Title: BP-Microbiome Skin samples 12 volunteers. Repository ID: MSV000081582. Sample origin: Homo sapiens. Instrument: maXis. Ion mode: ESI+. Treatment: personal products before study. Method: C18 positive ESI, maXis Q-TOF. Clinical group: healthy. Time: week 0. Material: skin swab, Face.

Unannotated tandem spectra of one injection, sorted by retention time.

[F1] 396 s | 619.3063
# strong (20-100%)
619.311
# weak (0-20%)
117.088 / 135.116 / 140.067 / 172.111 / 225.928 / 233.077 / 245.136 / 275.161 / 291.933 / 301.145 / 302.018 / 353.252 / 353.970 / 359.316 / 371.163 / 403.874 / 404.269 / 477.173 / 499.358 / 500.383 / 515.353 / 532.266 / 539.344 / 540.360 / 590.298 / 599.564 / 602.420

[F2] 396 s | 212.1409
# strong (20-100%)
130.085 / 131.089 / 135.102 / 155.975 / 157.057 / 183.152 / 193.195 / 195.115 / 212.144

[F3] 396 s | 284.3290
# strong (20-100%)
284.329
# weak (0-20%)
99.081 / 103.075 / 111.077 / 121.099 / 129.071 / 129.089 / 133.086 / 133.102 / 139.113 / 148.112 / 152.058 / 157.154 / 177.160 / 181.820 / 185.155 / 191.180 / 211.174 / 220.912 / 223.202 / 227.197 / 230.946 / 248.242 / 251.208 / 265.243 / 267.209 / 268.068 / 269.149

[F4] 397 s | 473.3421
# strong (20-100%)
406.242 / 473.348
# weak (0-20%)
115.072 / 165.126 / 167.042 / 201.994 / 220.954 / 246.869 / 248.970 / 249.180 / 302.008 / 314.221 / 314.260 / 317.383 / 354.175 / 360.247 / 372.231 / 377.326 / 414.113 / 419.100 / 430.181 / 447.113 / 455.335 / 457.182 / 457.361 / 471.079 / 471.157 / 471.300

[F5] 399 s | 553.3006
# strong (20-100%)
243.129 / 255.156 / 473.344 / 474.345 / 551.356
# weak (0-20%)
172.095 / 229.947 / 240.102 / 249.190 / 257.246 / 299.846 / 317.103 / 319.213 / 329.246 / 355.126 / 363.970 / 451.367 / 472.271 / 476.354 / 477.214 / 491.357 / 500.321 / 507.035 / 528.992 / 532.289 / 534.511 / 537.000 / 551.754

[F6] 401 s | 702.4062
# strong (20-100%)
605.422 / 606.427
# weak (0-20%)
89.059 / 155.098 / 191.060 / 208.097 / 216.102 / 219.034 / 233.075 / 263.250 / 265.166 / 308.112 / 323.146 / 396.207 / 398.995 / 427.029 / 472.176 / 477.717 / 522.210 / 543.390 / 578.066 / 602.479 / 605.269 / 606.286 / 607.436 / 609.634 / 609.742 / 621.496

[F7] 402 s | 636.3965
# strong (20-100%)
133.083 / 253.211 / 556.437 / 557.440 / 634.440
# weak (0-20%)
111.077 / 147.076 / 165.090 / 169.194 / 172.100 / 177.109 / 221.125 / 221.149 / 257.248 / 262.141 / 291.229 / 302.292 / 355.258 / 372.219 / 380.193 / 456.137 / 471.870 / 515.368 / 521.306 / 539.423 / 603.573 / 630.064 / 632.812

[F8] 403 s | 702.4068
# strong (20-100%)
605.423 / 606.428
# weak (0-20%)
90.067 / 162.997 / 165.126 / 207.089 / 221.134 / 249.058 / 251.076 / 333.092 / 365.013 / 392.218 / 396.192 / 402.218 / 415.190 / 432.175 / 471.270 / 526.298 / 548.807 / 568.688 / 570.729 / 577.039 / 602.484 / 606.517 / 607.428 / 609.800 / 644.432 / 662.932

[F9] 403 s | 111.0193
# strong (20-100%)
79.015 / 88.006 / 88.024 / 97.026 / 98.010 / 99.014 / 100.123 / 101.010 / 101.950

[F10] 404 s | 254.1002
# strong (20-100%)
87.046 / 112.075 / 158.080 / 172.095 / 186.110 / 219.897 / 224.109 / 231.090 / 234.939 / 235.131 / 237.922
# weak (0-20%)
213.925

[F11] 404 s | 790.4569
# strong (20-100%)
111.121 / 181.092 / 404.277 / 467.123 / 669.222 / 693.472 / 694.476
# weak (0-20%)
120.988 / 213.262 / 236.126 / 283.169 / 296.130 / 301.273 / 309.191 / 402.186 / 417.190 / 454.271 / 491.339 / 511.342 / 605.552 / 613.287 / 649.443 / 675.469 / 695.156 / 695.466 / 721.456 / 774.417 / 787.350

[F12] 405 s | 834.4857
# strong (20-100%)
177.110 / 187.126 / 340.226 / 341.963 / 413.187 / 438.017 / 732.536 / 737.502 / 738.500
# weak (0-20%)
96.919 / 203.126 / 215.174 / 255.102 / 277.087 / 344.973 / 352.069 / 353.226 / 415.190 / 430.165 / 480.228 / 486.289 / 591.376 / 645.174 / 734.565 / 735.556 / 739.537 / 749.445 / 754.477
